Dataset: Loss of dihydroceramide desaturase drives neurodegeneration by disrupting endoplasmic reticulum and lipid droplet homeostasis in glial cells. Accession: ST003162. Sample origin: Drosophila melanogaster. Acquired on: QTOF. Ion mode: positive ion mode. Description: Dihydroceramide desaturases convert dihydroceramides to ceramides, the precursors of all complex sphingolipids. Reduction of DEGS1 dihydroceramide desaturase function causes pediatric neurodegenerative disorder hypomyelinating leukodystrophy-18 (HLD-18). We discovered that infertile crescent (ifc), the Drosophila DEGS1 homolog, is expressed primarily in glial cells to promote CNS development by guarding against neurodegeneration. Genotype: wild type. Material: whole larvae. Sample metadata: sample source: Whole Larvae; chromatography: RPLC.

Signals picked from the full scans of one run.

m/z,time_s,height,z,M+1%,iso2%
550.380,934,3.4e3,1,22,-
577.397,934,2.2e3,-,-,-
593.373,934,2.0e3,1,44,-
109.101,934,1.8e3,-,-,-
95.086,934,1.6e3,-,-,-
1065.812,934,1.5e3,-,-,-
571.456,934,1.4e3,-,-,-
773.533,935,6.4e3,1,43,13
301.238,935,2.9e3,-,-,-
575.409,935,2.9e3,1,50,-
296.259,935,2.8e3,-,-,-
113.081,935,2.7e3,-,-,-
729.347,935,2.6e3,1,45,-
589.360,935,2.6e3,1,44,-
817.496,935,2.5e3,1,53,-
641.502,935,1.8e3,1,45,-
107.085,935,1.4e3,-,-,-
490.338,935,1.4e3,-,-,-
59.060,935,1.3e3,-,-,-
599.389,935,8.7e3,1,38,11
209.190,935,4.5e3,1,22,-
568.492,935,3.3e3,1,37,-
667.376,935,2.0e3,-,-,-
512.503,935,1.7e3,-,-,-
135.117,935,1.4e3,-,-,-
419.316,936,5.6e3,1,33,11
274.274,936,4.1e3,-,-,-
570.455,936,3.2e3,-,-,-
191.180,936,3.2e3,-,-,-
569.489,936,1.4e3,-,-,-
567.473,936,1.4e3,-,-,-
596.525,936,5.7e3,1,43,-
582.509,936,4.8e3,1,53,-
146.165,936,3.7e3,-,-,-
97.075,936,2.4e3,-,-,-
118.122,936,2.2e3,-,-,-
280.264,936,2.0e3,-,-,-
651.349,936,1.7e3,1,39,-
661.359,936,1.5e3,-,-,-
616.379,937,2.9e3,-,-,-
